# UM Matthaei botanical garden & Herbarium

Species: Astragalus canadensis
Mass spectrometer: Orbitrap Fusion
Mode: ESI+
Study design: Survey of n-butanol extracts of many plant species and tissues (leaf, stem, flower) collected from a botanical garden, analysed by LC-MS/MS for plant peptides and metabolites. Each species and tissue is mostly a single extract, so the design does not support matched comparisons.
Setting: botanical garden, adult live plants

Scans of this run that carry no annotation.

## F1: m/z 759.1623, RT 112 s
#m/z (Th),relative abundance
237.0286,4
261.0282,56
273.0282,6
279.0384,22
291.0378,15
321.0488,44
333.0482,7
351.0589,15
381.0698,39
399.0804,29
417.0468,100
435.0584,10
441.0914,91
501.1128,6

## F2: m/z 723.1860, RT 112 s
#m/z (Th),relative abundance
261.0280,45
279.0388,14
291.0381,16
321.0489,36
333.0474,5
336.8835,6
351.0596,10
381.0714,51
399.0816,39
424.2644,5
441.0914,100
441.1477,8
481.3005,5
563.2601,5

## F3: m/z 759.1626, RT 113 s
#m/z (Th),relative abundance
261.0275,48
273.0033,8
279.0384,23
291.0392,13
321.0500,43
333.0508,8
351.0597,18
381.0707,35
399.0828,31
417.0475,100
435.0588,14
441.0911,75
702.1893,7
747.5316,8

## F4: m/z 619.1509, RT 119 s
#m/z (Th),relative abundance
56.9656,4
79.9718,4
82.9255,5
219.0172,5
237.0271,6
255.9238,6
306.0498,68
324.0597,100
336.8309,11
352.0549,82
507.1327,5
549.1761,5

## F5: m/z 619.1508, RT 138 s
#m/z (Th),relative abundance
219.0173,4
237.0295,6
306.0495,69
324.0598,100
352.0550,77
547.8345,3

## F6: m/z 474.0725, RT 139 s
#m/z (Th),relative abundance
225.0347,3
242.9978,13
266.9979,9
309.0082,4
312.0194,32
321.0085,28
349.0702,9
351.0188,17
369.0294,100

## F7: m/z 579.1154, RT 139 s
#m/z (Th),relative abundance
225.0350,4
242.9981,3
266.9970,4
292.0607,6
312.0191,43
321.0084,14
330.0295,5
349.0709,12
351.0187,14
369.0294,100

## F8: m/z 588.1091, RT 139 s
#m/z (Th),relative abundance
194.9818,5
218.9819,6
224.9717,7
249.9767,7
272.9927,52
275.9915,24
287.9925,5
290.0091,11
302.0080,5
303.0052,11
311.9939,8
321.0147,41
360.0133,14
378.0244,100

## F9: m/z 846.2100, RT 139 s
#m/z (Th),relative abundance
266.9985,3
312.0188,35
321.0078,14
336.8126,5
351.0184,16
369.0293,100

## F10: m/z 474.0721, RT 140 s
#m/z (Th),relative abundance
242.9976,7
266.9978,5
312.0194,25
321.0084,23
330.0290,3
349.0705,7
351.0190,16
369.0294,100

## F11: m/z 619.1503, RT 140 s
#m/z (Th),relative abundance
98.9757,4
219.0177,3
237.0280,9
306.0496,68
324.0600,100
336.7867,4
336.8203,4
352.0549,81

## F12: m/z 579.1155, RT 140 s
#m/z (Th),relative abundance
225.0345,5
242.9977,3
266.9965,4
292.0619,6
312.0194,41
321.0082,12
330.0307,5
349.0713,10
351.0188,15
369.0295,100

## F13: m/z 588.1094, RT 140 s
#m/z (Th),relative abundance
82.9243,7
168.9593,6
215.9717,8
218.9816,9
272.9925,41
275.9918,26
290.0066,10
302.0103,7
303.0043,10
321.0145,35
336.7814,11
336.8183,10
360.0142,13
378.0242,100

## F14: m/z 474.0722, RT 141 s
#m/z (Th),relative abundance
242.9979,11
266.9986,8
278.9969,4
309.0083,4
312.0194,29
321.0081,25
349.0703,6
351.0189,17
369.0295,100

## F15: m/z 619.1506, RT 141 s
#m/z (Th),relative abundance
78.0393,4
209.0341,4
223.8338,5
237.0268,6
306.0497,74
324.0602,100
336.7726,11
336.8119,9
352.0550,91
426.4593,6

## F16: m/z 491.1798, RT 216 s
#m/z (Th),relative abundance
325.1320,27
329.0653,6
343.1427,12
427.1634,8
445.1742,100
463.1837,4
491.1802,19
